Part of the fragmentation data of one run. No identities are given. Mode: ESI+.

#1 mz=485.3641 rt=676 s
(485.364 : 100), (483.349 : 5), (482.352 : 2), (469.363 : 2), (322.285 : 2), (321.273 : 3), (223.164 : 2), (205.153 : 2), (187.040 : 2), (166.094 : 2), (165.088 : 4), (139.038 : 2), (135.118 : 4), (107.086 : 2)

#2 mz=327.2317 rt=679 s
(327.232 : 100), (268.174 : 11), (267.166 : 16), (251.140 : 11), (235.190 : 10), (229.131 : 11), (217.142 : 11), (191.022 : 11), (189.013 : 11), (177.117 : 10), (165.116 : 22), (143.085 : 12), (131.088 : 11), (105.070 : 18)

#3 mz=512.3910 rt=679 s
(455.288 : 10), (443.302 : 12), (288.206 : 13), (260.881 : 10), (214.095 : 10), (207.172 : 10), (197.131 : 12), (189.166 : 11), (165.162 : 14), (150.098 : 10), (147.118 : 24), (143.032 : 12), (142.028 : 100), (133.101 : 12)

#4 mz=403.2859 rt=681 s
(403.280 : 13), (401.271 : 12), (386.281 : 9), (288.028 : 6), (269.991 : 6), (205.123 : 9), (199.025 : 6), (191.108 : 24), (156.099 : 7), (155.985 : 6), (152.080 : 13), (151.077 : 100), (135.097 : 6), (122.900 : 6)

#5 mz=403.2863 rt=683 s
(403.284 : 7), (387.286 : 6), (285.176 : 6), (222.049 : 6), (205.121 : 8), (197.161 : 6), (192.108 : 7), (191.108 : 13), (177.091 : 12), (159.081 : 6), (155.085 : 6), (151.077 : 100), (123.086 : 6), (108.062 : 6)

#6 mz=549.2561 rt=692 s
(549.256 : 100), (547.493 : 4), (523.272 : 5), (522.268 : 16), (521.262 : 36), (505.254 : 3), (503.246 : 5), (494.263 : 4), (493.265 : 10), (461.207 : 5), (449.238 : 4), (433.208 : 6), (422.242 : 3), (421.241 : 5)

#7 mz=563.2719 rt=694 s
(563.272 : 100), (561.414 : 31), (561.356 : 7), (561.346 : 5), (560.389 : 8), (544.433 : 6), (543.403 : 13), (505.258 : 5), (504.261 : 8), (363.249 : 5), (351.258 : 6), (311.194 : 6), (237.183 : 4), (91.057 : 5)

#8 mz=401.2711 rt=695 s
(401.268 : 100), (399.337 : 14), (379.162 : 15), (354.956 : 14), (339.173 : 13), (324.331 : 14), (177.164 : 18), (165.095 : 17), (147.115 : 15), (133.102 : 28), (121.099 : 21), (119.088 : 16), (113.057 : 18), (109.106 : 20)

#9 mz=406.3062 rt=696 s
(406.312 : 100), (404.278 : 40), (363.241 : 30), (345.276 : 50), (303.177 : 27), (303.152 : 38), (222.061 : 28), (199.112 : 29), (181.022 : 31), (163.056 : 28), (151.077 : 51), (149.082 : 35), (149.026 : 42), (145.025 : 27)

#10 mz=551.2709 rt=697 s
(551.271 : 100), (549.256 : 4), (524.279 : 13), (523.275 : 30), (522.251 : 2), (521.259 : 2), (505.263 : 2), (496.281 : 2), (495.282 : 7), (463.216 : 3), (451.248 : 2), (435.217 : 4), (424.255 : 2), (423.257 : 6)

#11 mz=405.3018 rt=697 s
(405.300 : 100), (345.283 : 17), (331.215 : 9), (321.199 : 9), (317.218 : 9), (313.099 : 9), (259.278 : 10), (252.125 : 9), (205.158 : 10), (201.018 : 9), (151.073 : 17), (149.128 : 9), (129.057 : 9), (119.093 : 9)

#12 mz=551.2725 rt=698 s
(551.273 : 100), (525.278 : 3), (524.280 : 12), (523.276 : 30), (496.286 : 3), (495.282 : 7), (494.237 : 2), (477.235 : 2), (463.217 : 4), (451.256 : 2), (449.240 : 3), (435.222 : 4), (423.256 : 3), (421.207 : 2)

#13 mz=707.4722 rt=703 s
(707.470 : 60), (705.425 : 6), (584.396 : 15), (583.389 : 43), (582.386 : 100), (405.301 : 5), (379.283 : 9), (352.246 : 6), (349.278 : 6), (321.233 : 6), (293.202 : 6), (191.103 : 7), (184.076 : 7), (151.075 : 6)

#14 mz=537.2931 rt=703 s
(537.293 : 100), (523.274 : 3), (522.269 : 7), (521.257 : 3), (511.301 : 4), (510.300 : 19), (509.297 : 43), (508.252 : 6), (463.256 : 3), (449.239 : 3), (438.279 : 4), (437.274 : 12), (436.265 : 4), (422.250 : 4)

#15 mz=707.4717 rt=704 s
(707.471 : 81), (705.461 : 16), (584.385 : 17), (583.388 : 42), (582.386 : 100), (406.310 : 12), (379.282 : 13), (377.291 : 13), (351.253 : 17), (327.230 : 18), (322.253 : 10), (245.163 : 11), (151.080 : 12), (109.106 : 9)

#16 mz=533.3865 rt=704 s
(533.383 : 5), (522.268 : 11), (521.261 : 10), (509.297 : 100), (508.257 : 7), (494.277 : 6), (493.225 : 7), (465.303 : 5), (463.257 : 8), (449.241 : 10), (437.275 : 23), (436.259 : 5), (435.256 : 7), (422.250 : 11)

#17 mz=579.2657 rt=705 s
(577.405 : 8), (538.288 : 9), (537.389 : 4), (537.348 : 5), (537.288 : 29), (536.280 : 38), (535.383 : 4), (535.353 : 7), (535.276 : 100), (506.248 : 4), (397.243 : 4), (310.839 : 4), (299.103 : 4), (141.067 : 4)

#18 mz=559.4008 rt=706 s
(559.402 : 100), (557.458 : 19), (557.388 : 38), (500.146 : 30), (474.149 : 20), (424.513 : 14), (337.232 : 15), (309.201 : 19), (308.101 : 18), (275.208 : 20), (265.211 : 17), (259.115 : 14), (123.119 : 14), (105.070 : 15)

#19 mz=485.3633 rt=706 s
(485.368 : 100), (322.274 : 18), (321.281 : 23), (300.183 : 11), (235.123 : 12), (208.105 : 12), (197.184 : 13), (180.104 : 12), (177.130 : 14), (147.117 : 17), (140.070 : 11), (135.125 : 11), (133.103 : 11), (109.104 : 16)

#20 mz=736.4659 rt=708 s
(405.302 : 8), (309.098 : 21), (308.094 : 100), (245.060 : 7), (234.063 : 6), (233.061 : 23), (181.047 : 7), (179.107 : 6), (179.049 : 76), (170.031 : 7), (166.097 : 16), (165.091 : 60), (162.024 : 28), (130.054 : 11)

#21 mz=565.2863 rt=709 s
(565.285 : 100), (563.429 : 5), (563.238 : 10), (562.369 : 7), (535.272 : 5), (534.287 : 5), (533.271 : 6), (517.219 : 7), (508.246 : 9), (507.243 : 11), (479.227 : 5), (317.192 : 6), (284.301 : 5), (213.135 : 7)

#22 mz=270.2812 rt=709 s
(270.280 : 100), (238.105 : 17), (189.135 : 12), (185.096 : 11), (177.163 : 13), (175.116 : 15), (163.112 : 16), (159.113 : 13), (137.098 : 15), (135.115 : 14), (133.978 : 12), (119.086 : 17), (111.079 : 14), (97.067 : 17)

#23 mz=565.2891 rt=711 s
(565.283 : 100), (563.379 : 18), (563.228 : 14), (562.425 : 8), (562.359 : 9), (562.132 : 8), (533.266 : 11), (520.219 : 9), (517.240 : 11), (507.237 : 17), (345.183 : 8), (281.193 : 9), (197.153 : 9), (163.145 : 8)

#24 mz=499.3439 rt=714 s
(499.344 : 100), (497.367 : 4), (483.384 : 4), (481.326 : 6), (470.888 : 4), (361.140 : 4), (332.272 : 4), (263.188 : 4), (233.888 : 4), (232.189 : 4), (230.973 : 4), (219.053 : 4), (207.131 : 4), (152.069 : 4)

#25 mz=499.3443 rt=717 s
(499.347 : 100), (497.367 : 10), (482.405 : 8), (481.342 : 8), (465.383 : 11), (335.299 : 13), (304.147 : 8), (240.143 : 8), (197.133 : 12), (193.124 : 10), (149.127 : 8), (133.106 : 13), (131.086 : 14), (123.116 : 12)

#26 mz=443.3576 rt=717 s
(307.155 : 6), (203.018 : 5), (191.115 : 8), (189.097 : 10), (188.071 : 18), (178.169 : 8), (172.972 : 5), (165.087 : 8), (159.089 : 6), (150.100 : 20), (149.096 : 100), (146.065 : 6), (123.117 : 6), (105.074 : 8)

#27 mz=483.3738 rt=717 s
(481.368 : 36), (481.321 : 100), (466.365 : 29), (465.342 : 30), (439.330 : 26), (333.138 : 30), (242.128 : 26), (189.169 : 25), (181.127 : 26), (179.139 : 25), (165.088 : 31), (140.065 : 27), (123.112 : 26), (97.104 : 25)

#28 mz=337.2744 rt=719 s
(337.277 : 100), (193.048 : 32), (189.011 : 38), (185.013 : 47), (184.984 : 30), (176.987 : 29), (170.997 : 37), (169.015 : 31), (167.037 : 46), (165.022 : 48), (153.027 : 45), (151.003 : 52), (131.002 : 46), (130.981 : 25)

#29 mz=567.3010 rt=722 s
(567.302 : 100), (565.387 : 6), (565.288 : 12), (540.316 : 8), (539.315 : 10), (536.293 : 7), (535.272 : 16), (529.377 : 6), (509.253 : 7), (451.353 : 6), (346.216 : 6), (277.220 : 6), (165.090 : 7), (157.099 : 7)

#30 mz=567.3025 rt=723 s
(567.298 : 100), (565.463 : 26), (565.397 : 17), (565.253 : 15), (535.278 : 18), (509.263 : 20), (451.363 : 17), (421.116 : 16), (329.243 : 18), (321.240 : 27), (204.252 : 16), (203.177 : 26), (163.148 : 15), (139.114 : 25)

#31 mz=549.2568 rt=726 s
(549.256 : 100), (522.270 : 9), (521.253 : 7), (490.244 : 13), (462.260 : 7), (455.359 : 10), (451.359 : 9), (371.326 : 7), (327.238 : 8), (263.131 : 8), (212.035 : 7), (139.113 : 8), (135.121 : 10), (119.087 : 22)

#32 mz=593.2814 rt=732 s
(593.282 : 100), (591.404 : 4), (534.260 : 8), (533.261 : 17), (505.257 : 4), (470.270 : 7), (447.252 : 5), (371.348 : 4), (301.153 : 6), (277.213 : 4), (180.099 : 5), (149.136 : 4), (137.130 : 4), (135.115 : 4)

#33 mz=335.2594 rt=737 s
(335.257 : 100), (261.096 : 8), (255.118 : 7), (217.104 : 7), (206.088 : 7), (203.031 : 7), (174.993 : 12), (170.996 : 10), (169.066 : 7), (163.116 : 10), (149.029 : 7), (147.122 : 7), (123.114 : 11), (93.078 : 7)

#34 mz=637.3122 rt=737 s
(637.312 : 34), (583.255 : 9), (582.251 : 31), (581.250 : 100), (526.187 : 11), (525.185 : 50), (469.121 : 11), (394.092 : 7), (393.089 : 52), (338.029 : 7), (337.026 : 43), (327.232 : 7), (239.048 : 9), (147.118 : 11)

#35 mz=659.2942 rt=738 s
(659.291 : 100), (657.486 : 6), (656.461 : 5), (640.541 : 5), (639.316 : 5), (584.240 : 6), (583.262 : 8), (391.206 : 8), (391.167 : 6), (351.215 : 6), (343.223 : 5), (336.262 : 6), (335.261 : 13), (308.219 : 5)

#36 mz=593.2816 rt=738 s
(593.283 : 100), (566.282 : 2), (565.293 : 2), (536.283 : 2), (535.276 : 10), (534.260 : 12), (533.258 : 24), (520.244 : 2), (505.228 : 3), (462.242 : 2), (461.234 : 5), (460.225 : 3), (459.219 : 2), (180.103 : 2)

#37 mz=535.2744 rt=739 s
(535.276 : 100), (533.389 : 1), (521.253 : 1), (520.250 : 2), (508.280 : 1), (507.275 : 3), (506.239 : 1), (477.267 : 1), (476.260 : 4), (463.289 : 3), (462.251 : 1), (448.265 : 1), (311.216 : 1), (283.182 : 1)

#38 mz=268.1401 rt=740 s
(238.130 : 100), (224.121 : 25), (223.102 : 20), (217.123 : 31), (216.104 : 37), (210.115 : 54), (209.107 : 85), (204.118 : 22), (203.108 : 24), (202.100 : 67), (201.094 : 26), (196.100 : 29), (195.094 : 29), (188.084 : 39)

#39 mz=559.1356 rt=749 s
(559.141 : 100), (557.451 : 35), (557.381 : 71), (369.076 : 31), (338.239 : 31), (337.237 : 37), (301.218 : 42), (283.116 : 31), (281.175 : 38), (279.241 : 32), (225.185 : 47), (191.181 : 37), (187.067 : 35), (149.099 : 37)

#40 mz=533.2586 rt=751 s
(533.258 : 26), (520.254 : 22), (509.295 : 66), (508.279 : 33), (507.280 : 100), (506.232 : 29), (463.286 : 21), (461.234 : 18), (449.237 : 26), (447.221 : 57), (437.271 : 23), (436.262 : 22), (435.254 : 58), (434.251 : 21)

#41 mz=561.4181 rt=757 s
(561.419 : 100), (559.397 : 29), (500.149 : 32), (474.129 : 13), (417.076 : 12), (369.087 : 13), (339.253 : 15), (337.234 : 43), (309.198 : 18), (288.938 : 13), (281.171 : 30), (175.001 : 12), (147.122 : 14), (126.095 : 12)

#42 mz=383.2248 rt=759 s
(383.225 : 100), (338.337 : 15), (222.087 : 16), (200.999 : 26), (200.002 : 18), (199.027 : 22), (191.002 : 52), (186.979 : 22), (176.985 : 16), (172.993 : 21), (170.994 : 25), (169.031 : 17), (153.020 : 16), (144.997 : 16)

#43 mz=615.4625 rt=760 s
(615.463 : 100), (613.450 : 77), (612.437 : 17), (599.466 : 14), (597.459 : 16), (597.425 : 16), (595.435 : 14), (517.406 : 12), (335.177 : 14), (299.137 : 20), (297.120 : 11), (237.102 : 11), (208.110 : 14), (133.100 : 15)

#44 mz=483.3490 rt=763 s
(483.346 : 100), (481.366 : 24), (467.363 : 13), (462.439 : 15), (427.244 : 13), (360.158 : 19), (357.826 : 15), (320.268 : 30), (319.264 : 72), (269.984 : 14), (244.929 : 20), (206.042 : 13), (187.071 : 21), (155.132 : 14)

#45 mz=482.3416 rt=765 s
(482.335 : 100), (479.350 : 22), (479.321 : 16), (369.810 : 16), (335.012 : 22), (320.271 : 19), (319.264 : 50), (219.167 : 14), (213.095 : 15), (186.067 : 27), (183.030 : 15), (169.016 : 19), (167.073 : 17), (163.150 : 21)

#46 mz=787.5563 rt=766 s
(787.556 : 100), (785.532 : 2), (785.472 : 2), (749.515 : 2), (415.291 : 3), (397.269 : 4), (395.254 : 8), (357.284 : 3), (356.261 : 4), (238.142 : 2), (233.123 : 2), (231.205 : 2), (184.075 : 6), (148.083 : 2)

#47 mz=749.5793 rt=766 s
(747.458 : 7), (624.433 : 6), (359.287 : 7), (358.286 : 28), (357.282 : 100), (339.268 : 11), (261.185 : 8), (247.169 : 7), (243.209 : 7), (215.179 : 6), (207.138 : 6), (201.169 : 5), (181.123 : 6), (149.133 : 6)

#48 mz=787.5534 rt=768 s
(787.554 : 100), (785.630 : 10), (785.546 : 12), (785.493 : 10), (771.571 : 15), (617.461 : 10), (536.259 : 13), (457.321 : 11), (395.265 : 21), (386.293 : 10), (357.276 : 14), (279.000 : 10), (216.185 : 10), (184.073 : 41)

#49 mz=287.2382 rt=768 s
(287.239 : 100), (271.241 : 21), (269.231 : 20), (228.895 : 26), (220.878 : 20), (212.885 : 22), (210.881 : 20), (192.877 : 43), (165.128 : 22), (149.131 : 26), (145.100 : 35), (135.080 : 27), (119.090 : 23), (91.054 : 27)

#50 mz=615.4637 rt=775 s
(615.463 : 100), (613.450 : 38), (613.254 : 13), (429.268 : 14), (337.238 : 39), (302.220 : 14), (299.202 : 14), (221.176 : 12), (211.147 : 13), (207.148 : 13), (180.132 : 13), (151.116 : 13), (148.086 : 13), (91.066 : 13)

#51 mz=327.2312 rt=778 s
(327.229 : 100), (325.217 : 29), (281.186 : 13), (258.884 : 11), (237.960 : 11), (235.883 : 12), (223.220 : 13), (217.893 : 20), (210.886 : 18), (202.874 : 17), (192.868 : 12), (131.008 : 11), (109.103 : 22), (80.092 : 14)

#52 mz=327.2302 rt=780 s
(327.232 : 100), (325.217 : 19), (284.250 : 8), (238.882 : 12), (233.903 : 17), (228.887 : 12), (217.886 : 8), (194.866 : 10), (165.115 : 11), (129.048 : 8), (125.091 : 9), (116.970 : 8), (109.102 : 10), (109.064 : 10)

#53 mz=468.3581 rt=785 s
(468.359 : 100), (465.328 : 11), (465.277 : 13), (323.298 : 12), (305.287 : 19), (301.194 : 11), (242.919 : 12), (186.065 : 17), (163.152 : 11), (158.969 : 10), (154.997 : 11), (151.141 : 11), (119.088 : 12), (108.943 : 10)

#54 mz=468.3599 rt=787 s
(468.360 : 100), (466.530 : 29), (446.898 : 11), (306.340 : 11), (305.281 : 20), (288.192 : 11), (280.143 : 12), (212.921 : 11), (187.071 : 11), (186.068 : 20), (165.098 : 12), (140.821 : 13), (103.052 : 13), (95.052 : 13)

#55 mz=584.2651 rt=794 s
(584.262 : 8), (509.226 : 4), (301.153 : 10), (300.143 : 16), (299.189 : 4), (299.140 : 100), (297.121 : 5), (288.153 : 3), (287.137 : 9), (286.131 : 24), (271.140 : 4), (269.104 : 5), (175.151 : 4), (133.102 : 5)

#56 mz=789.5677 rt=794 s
(789.568 : 100), (787.537 : 2), (662.445 : 1), (487.265 : 1), (416.328 : 1), (416.286 : 4), (415.283 : 11), (415.209 : 1), (398.283 : 3), (397.272 : 8), (359.289 : 1), (358.284 : 3), (357.288 : 2), (189.166 : 1)

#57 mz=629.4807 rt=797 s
(629.482 : 100), (627.565 : 20), (627.467 : 23), (611.464 : 11), (371.098 : 10), (357.060 : 11), (356.073 : 11), (355.074 : 16), (321.254 : 10), (301.064 : 10), (299.062 : 10), (225.042 : 15), (223.067 : 11), (115.088 : 18)

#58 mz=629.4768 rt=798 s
(629.473 : 100), (627.464 : 36), (527.359 : 13), (488.271 : 12), (411.413 : 13), (392.203 : 13), (349.236 : 15), (335.137 : 12), (333.244 : 17), (317.218 : 13), (281.052 : 23), (186.982 : 14), (124.083 : 12), (115.090 : 12)

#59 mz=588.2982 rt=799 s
(588.296 : 6), (516.267 : 2), (464.216 : 2), (302.159 : 18), (301.157 : 100), (300.145 : 7), (299.141 : 13), (290.155 : 3), (289.148 : 4), (288.148 : 35), (286.134 : 3), (273.164 : 5), (273.128 : 4), (229.130 : 3)

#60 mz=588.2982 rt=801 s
(588.294 : 7), (586.281 : 3), (515.262 : 3), (303.162 : 4), (302.156 : 19), (301.156 : 100), (300.144 : 4), (299.140 : 9), (289.154 : 5), (288.147 : 29), (286.130 : 5), (273.163 : 4), (273.125 : 7), (229.131 : 6)

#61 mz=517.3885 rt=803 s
(517.389 : 100), (515.408 : 10), (484.130 : 7), (374.095 : 7), (351.256 : 7), (338.137 : 7), (321.265 : 7), (291.182 : 7), (252.079 : 8), (218.077 : 7), (203.071 : 8), (163.107 : 7), (159.941 : 6), (130.093 : 7)

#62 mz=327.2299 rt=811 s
(327.229 : 100), (325.327 : 9), (325.250 : 11), (325.211 : 12), (285.287 : 10), (284.297 : 10), (256.262 : 10), (243.883 : 8), (230.875 : 10), (220.860 : 16), (215.893 : 9), (192.876 : 8), (149.059 : 8), (115.960 : 11)

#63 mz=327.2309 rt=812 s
(327.232 : 100), (325.218 : 22), (284.293 : 16), (261.887 : 17), (258.890 : 10), (256.256 : 10), (230.166 : 10), (228.888 : 13), (222.867 : 14), (215.887 : 12), (192.871 : 14), (166.099 : 15), (149.025 : 10), (103.077 : 10)

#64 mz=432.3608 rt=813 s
(432.355 : 11), (399.313 : 14), (192.110 : 22), (191.109 : 100), (190.090 : 11), (189.090 : 15), (177.091 : 9), (164.083 : 55), (163.108 : 15), (152.083 : 24), (151.075 : 35), (150.067 : 11), (139.090 : 9), (137.053 : 13)

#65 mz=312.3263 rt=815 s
(312.328 : 100), (310.301 : 8), (256.263 : 6), (256.071 : 7), (245.154 : 6), (239.126 : 5), (228.074 : 6), (207.044 : 6), (191.034 : 6), (186.189 : 7), (185.130 : 9), (165.069 : 5), (129.031 : 6), (98.034 : 6)

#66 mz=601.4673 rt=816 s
(601.467 : 100), (557.921 : 5), (474.221 : 5), (465.165 : 6), (339.256 : 5), (293.210 : 9), (243.103 : 5), (200.177 : 5), (185.127 : 6), (151.075 : 6), (145.103 : 6), (135.089 : 6), (121.103 : 6), (54.991 : 5)

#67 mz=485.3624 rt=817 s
(485.362 : 100), (483.381 : 13), (483.300 : 6), (392.174 : 6), (328.084 : 6), (303.670 : 6), (258.053 : 5), (256.924 : 6), (244.946 : 5), (240.016 : 6), (233.188 : 6), (207.205 : 6), (123.115 : 6), (108.080 : 6)

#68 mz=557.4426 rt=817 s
(557.440 : 100), (555.382 : 4), (446.100 : 4), (401.786 : 5), (348.297 : 5), (261.134 : 4), (243.189 : 5), (242.879 : 4), (236.127 : 4), (166.093 : 4), (163.149 : 4), (149.127 : 4), (144.078 : 4), (94.124 : 7)

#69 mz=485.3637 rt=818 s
(485.362 : 100), (483.352 : 32), (482.289 : 5), (461.804 : 4), (439.357 : 5), (398.137 : 4), (353.152 : 4), (302.290 : 4), (288.236 : 4), (199.018 : 4), (195.120 : 4), (149.058 : 5), (137.058 : 4), (98.028 : 4)

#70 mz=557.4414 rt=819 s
(557.440 : 100), (555.430 : 16), (555.383 : 15), (386.058 : 14), (362.113 : 12), (339.092 : 13), (283.259 : 12), (267.140 : 15), (221.137 : 12), (213.086 : 13), (188.101 : 14), (125.078 : 13), (109.101 : 19), (105.021 : 13)

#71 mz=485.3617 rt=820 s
(485.363 : 100), (483.387 : 56), (483.343 : 48), (482.399 : 14), (397.186 : 12), (322.310 : 12), (315.240 : 11), (284.810 : 13), (280.280 : 12), (266.110 : 13), (198.071 : 12), (195.131 : 12), (167.032 : 12), (135.115 : 12)

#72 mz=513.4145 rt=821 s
(513.417 : 100), (511.361 : 4), (498.463 : 4), (433.259 : 4), (409.779 : 4), (401.866 : 4), (345.158 : 4), (307.012 : 4), (284.810 : 5), (283.262 : 4), (231.138 : 5), (187.110 : 4), (167.150 : 4), (52.985 : 5)

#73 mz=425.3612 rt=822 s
(425.364 : 100), (352.400 : 3), (332.651 : 3), (254.080 : 3), (217.076 : 6), (200.057 : 3), (189.005 : 5), (184.985 : 4), (178.197 : 3), (172.995 : 3), (169.002 : 4), (165.091 : 5), (146.072 : 3), (112.995 : 3)

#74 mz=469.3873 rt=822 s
(469.387 : 100), (467.473 : 3), (426.341 : 3), (416.152 : 3), (337.158 : 3), (301.232 : 3), (227.118 : 3), (219.181 : 3), (213.036 : 3), (191.059 : 3), (184.023 : 3), (151.156 : 3), (102.925 : 3), (101.068 : 3)

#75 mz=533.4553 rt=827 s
(533.457 : 100), (531.407 : 18), (505.300 : 9), (487.379 : 9), (403.421 : 10), (351.121 : 10), (272.940 : 9), (237.074 : 9), (231.080 : 10), (226.062 : 11), (215.109 : 9), (183.048 : 9), (146.098 : 12), (107.074 : 9)

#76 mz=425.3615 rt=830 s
(425.359 : 100), (253.073 : 12), (217.126 : 15), (205.126 : 22), (203.107 : 20), (190.091 : 13), (187.005 : 14), (177.085 : 14), (174.993 : 18), (166.097 : 15), (165.090 : 48), (149.056 : 13), (137.134 : 19), (105.078 : 12)

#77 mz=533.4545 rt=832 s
(533.460 : 84), (531.395 : 75), (463.292 : 56), (458.383 : 55), (391.831 : 59), (381.796 : 100), (346.233 : 65), (318.754 : 54), (249.184 : 57), (235.824 : 59), (230.081 : 61), (205.016 : 81), (197.132 : 56), (157.095 : 57)

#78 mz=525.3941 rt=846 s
(525.393 : 100), (492.477 : 5), (441.297 : 5), (326.218 : 16), (325.214 : 64), (252.261 : 5), (238.260 : 6), (232.197 : 5), (213.010 : 5), (195.084 : 5), (190.902 : 6), (169.028 : 6), (165.087 : 5), (104.056 : 5)

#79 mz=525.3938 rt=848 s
(525.393 : 100), (482.293 : 4), (358.110 : 4), (353.057 : 4), (330.027 : 4), (327.222 : 5), (326.217 : 14), (325.213 : 47), (287.763 : 4), (211.097 : 3), (208.910 : 3), (190.902 : 8), (133.084 : 4), (107.088 : 3)

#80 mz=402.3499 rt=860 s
(402.347 : 49), (192.108 : 20), (191.142 : 10), (191.108 : 12), (178.092 : 16), (177.091 : 68), (163.075 : 10), (150.094 : 9), (150.068 : 15), (138.067 : 85), (137.059 : 100), (136.052 : 33), (123.049 : 9), (121.067 : 11)

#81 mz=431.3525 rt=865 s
(431.349 : 15), (429.371 : 21), (205.122 : 18), (193.087 : 31), (179.072 : 15), (178.092 : 19), (167.070 : 59), (165.091 : 100), (165.054 : 25), (163.113 : 24), (151.075 : 46), (149.066 : 17), (137.099 : 23), (109.103 : 15)

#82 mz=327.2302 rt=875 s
(327.229 : 100), (325.212 : 21), (263.048 : 13), (243.888 : 18), (235.897 : 14), (233.902 : 33), (232.867 : 12), (231.963 : 13), (222.860 : 12), (221.869 : 16), (220.866 : 15), (215.884 : 18), (210.903 : 12), (133.973 : 13)

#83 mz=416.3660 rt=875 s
(416.367 : 22), (414.288 : 5), (205.122 : 8), (192.114 : 15), (191.107 : 28), (177.116 : 5), (177.091 : 6), (176.096 : 5), (152.106 : 9), (152.081 : 9), (151.076 : 100), (150.067 : 12), (123.080 : 6), (105.078 : 5)

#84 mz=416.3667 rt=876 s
(416.365 : 28), (192.111 : 4), (191.107 : 25), (177.094 : 7), (176.085 : 3), (164.083 : 7), (153.083 : 4), (152.080 : 21), (151.076 : 100), (150.067 : 18), (135.081 : 3), (123.079 : 5), (122.074 : 6), (107.046 : 2)

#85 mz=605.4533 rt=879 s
(605.455 : 100), (561.346 : 9), (473.513 : 11), (447.138 : 9), (436.243 : 10), (409.775 : 9), (326.216 : 11), (325.215 : 23), (305.276 : 9), (235.788 : 9), (181.128 : 9), (173.095 : 10), (164.085 : 11), (157.156 : 10)

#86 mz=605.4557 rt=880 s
(605.456 : 100), (603.430 : 13), (579.059 : 10), (485.210 : 9), (479.922 : 8), (438.375 : 9), (326.221 : 21), (325.215 : 55), (302.214 : 10), (257.137 : 9), (255.152 : 9), (248.901 : 8), (204.064 : 8), (112.103 : 11)

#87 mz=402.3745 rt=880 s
(402.372 : 100), (400.351 : 18), (369.346 : 37), (369.282 : 18), (273.253 : 21), (205.198 : 35), (177.165 : 17), (173.137 : 20), (162.131 : 20), (149.135 : 21), (147.120 : 46), (135.118 : 22), (107.086 : 21), (105.069 : 34)

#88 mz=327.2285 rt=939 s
(327.227 : 100), (325.209 : 13), (325.140 : 12), (244.904 : 11), (240.877 : 12), (235.890 : 13), (233.900 : 24), (232.859 : 15), (230.863 : 16), (228.891 : 15), (210.887 : 14), (192.873 : 21), (145.994 : 14), (115.965 : 12)

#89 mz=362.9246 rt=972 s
(361.365 : 9), (361.228 : 10), (361.138 : 9), (345.198 : 9), (301.068 : 9), (294.935 : 10), (226.949 : 55), (191.820 : 9), (184.880 : 10), (159.967 : 10), (158.963 : 100), (137.133 : 9), (109.096 : 9), (90.976 : 13)

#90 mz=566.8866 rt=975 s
(528.309 : 7), (432.163 : 9), (431.849 : 7), (428.888 : 7), (362.920 : 10), (362.862 : 7), (352.853 : 8), (318.908 : 8), (226.949 : 87), (159.966 : 7), (158.963 : 100), (133.088 : 7), (113.904 : 8), (90.978 : 11)

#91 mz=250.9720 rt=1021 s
(219.925 : 11), (203.936 : 11), (203.875 : 11), (202.863 : 12), (185.930 : 11), (176.917 : 10), (167.911 : 13), (164.997 : 16), (151.015 : 12), (135.979 : 11), (133.968 : 28), (115.980 : 11), (115.959 : 100), (113.964 : 26)

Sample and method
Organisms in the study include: Homo sapiens, Rattus norvegicus
Acquired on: maXis
Preparation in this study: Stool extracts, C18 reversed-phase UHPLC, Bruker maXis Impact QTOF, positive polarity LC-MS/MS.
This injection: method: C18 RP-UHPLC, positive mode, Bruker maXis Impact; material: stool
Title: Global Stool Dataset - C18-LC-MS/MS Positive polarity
